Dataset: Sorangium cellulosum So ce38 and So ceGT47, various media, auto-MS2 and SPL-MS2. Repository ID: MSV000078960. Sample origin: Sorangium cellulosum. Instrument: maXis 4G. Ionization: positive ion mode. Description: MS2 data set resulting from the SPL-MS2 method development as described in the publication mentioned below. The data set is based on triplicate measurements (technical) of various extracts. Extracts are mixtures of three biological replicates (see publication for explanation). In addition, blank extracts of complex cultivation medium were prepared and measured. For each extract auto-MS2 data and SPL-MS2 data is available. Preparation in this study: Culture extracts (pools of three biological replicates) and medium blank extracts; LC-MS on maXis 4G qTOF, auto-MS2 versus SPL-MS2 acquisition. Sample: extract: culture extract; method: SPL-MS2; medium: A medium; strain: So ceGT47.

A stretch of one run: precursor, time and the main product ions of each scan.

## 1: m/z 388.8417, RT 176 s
166.061	180
207.125	380
219.150	387
228.113	95
235.119	999
236.123	140
273.135	387
274.138	142
296.123	115
301.130	233

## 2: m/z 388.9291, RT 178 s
166.062	112
207.124	381
219.150	252
228.114	104
235.119	999
236.122	150
273.135	439
296.123	95
301.130	240
305.163	94

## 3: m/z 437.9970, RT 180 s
166.053	247
237.088	237
253.166	999
270.144	318
270.192	354
334.143	192
369.261	214
405.742	223
426.281	223
435.267	245

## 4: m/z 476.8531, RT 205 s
226.118	253
233.164	812
261.160	578
355.894	999
356.856	253
357.188	271
450.734	898
451.237	300
452.916	350
453.250	593

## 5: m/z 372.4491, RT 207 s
187.107	105
201.124	108
226.155	93
244.166	999
245.171	91
300.190	129
331.197	495
332.200	80
340.180	113
355.891	107

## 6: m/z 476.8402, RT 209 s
199.182	930
200.184	92
227.176	429
233.164	173
249.160	309
253.118	999
261.159	94
277.155	207
366.199	98
450.733	130

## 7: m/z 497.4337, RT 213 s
182.081	511
253.166	999
265.117	253
270.193	457
283.129	484
341.265	398
369.260	529
397.727	282
441.951	278
442.283	254

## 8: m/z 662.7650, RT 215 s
185.165	629
213.161	999
246.145	739
310.212	378
556.345	967
556.845	692
557.342	376
589.385	500
589.888	569
605.877	387

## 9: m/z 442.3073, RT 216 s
185.165	999
213.160	726
216.135	650
226.118	414
229.155	436
243.144	428
347.199	721
412.218	419
419.780	661
436.732	411

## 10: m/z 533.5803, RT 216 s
227.102	321
239.115	238
257.125	400
356.144	400
358.159	216
455.213	368
467.734	249
468.235	223
476.740	999
477.241	505

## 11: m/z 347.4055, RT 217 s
185.105	86
225.171	70
242.196	57
244.101	42
261.123	96
303.144	999
304.147	185
320.171	496
321.174	87

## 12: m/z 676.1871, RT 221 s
199.181	121
227.177	176
279.134	999
280.137	141
366.164	263
383.229	143
401.239	105
569.776	476
570.279	308
570.777	103

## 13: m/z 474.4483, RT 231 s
261.124	183
263.138	134
283.061	999
284.062	139
354.175	163
357.206	189
408.720	132
454.782	152
456.293	126
468.930	127

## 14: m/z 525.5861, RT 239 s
245.128	286
292.141	466
303.164	806
317.160	425
352.697	259
361.198	352
366.695	241
389.193	999
390.195	287
426.725	254

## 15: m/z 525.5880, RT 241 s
245.129	289
292.140	304
303.163	999
317.161	509
352.697	220
361.198	319
366.695	239
389.193	707
426.223	316
426.725	237

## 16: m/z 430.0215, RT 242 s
253.165	999
254.168	99
270.194	461
303.166	233
317.165	116
318.147	186
341.265	138
352.233	260
409.252	92
426.281	239

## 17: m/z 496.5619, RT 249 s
199.181	862
207.113	199
227.175	282
232.142	304
235.108	235
249.158	207
303.178	999
347.169	198
401.178	312
418.203	701

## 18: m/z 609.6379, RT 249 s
185.129	137
276.156	97
443.734	999
444.237	511
444.737	177
446.260	130
512.244	170
517.268	380
517.772	176
518.271	96

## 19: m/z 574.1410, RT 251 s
212.103	357
244.093	168
261.119	378
308.171	736
309.174	154
341.145	494
351.212	204
358.172	999
359.174	167
379.208	881

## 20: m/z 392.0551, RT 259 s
199.180	556
226.119	265
227.176	999
228.178	137
243.109	140
244.094	162
324.119	162
326.243	400
341.146	284
358.172	260

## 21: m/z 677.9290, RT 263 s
254.150	83
271.060	54
323.209	91
351.202	313
352.208	52
369.213	118
466.265	999
467.269	255
468.270	53
563.353	116

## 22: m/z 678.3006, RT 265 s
254.149	63
323.208	120
351.202	306
352.205	41
369.211	87
466.265	999
467.269	264
468.268	75
563.353	88
676.340	81

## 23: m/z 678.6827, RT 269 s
254.151	87
323.208	92
351.202	325
352.206	81
369.212	98
466.265	999
467.269	291
468.271	51
563.352	70
676.340	41

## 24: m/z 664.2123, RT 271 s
227.103	242
356.145	381
455.213	194
467.735	176
518.234	283
524.276	181
598.785	236
607.296	999
607.796	675
608.298	237

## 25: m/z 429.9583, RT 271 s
215.139	431
221.104	431
227.114	999
231.113	171
249.099	303
249.124	402
267.109	438
277.118	226
338.147	207
356.155	291

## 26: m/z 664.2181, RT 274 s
356.145	303
455.212	224
518.234	238
524.276	190
568.297	200
598.293	205
598.788	194
607.295	999
607.798	755
608.298	271

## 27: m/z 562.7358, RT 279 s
187.108	999
188.112	76
201.124	91
229.119	492
245.129	87
330.180	75
334.176	379
335.178	81
388.149	50
552.286	64

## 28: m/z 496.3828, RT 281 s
215.139	259
226.119	703
235.144	779
243.145	790
249.124	999
259.093	310
263.140	270
277.118	756
342.213	256
406.160	412

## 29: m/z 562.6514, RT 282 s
187.108	999
201.124	96
217.135	112
228.135	102
229.119	278
245.129	77
334.175	312
335.176	87
376.186	161
456.293	93

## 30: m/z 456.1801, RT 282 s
187.145	333
197.129	595
215.140	490
229.155	333
282.180	320
286.150	488
292.680	999
293.183	321
416.261	321
438.281	246
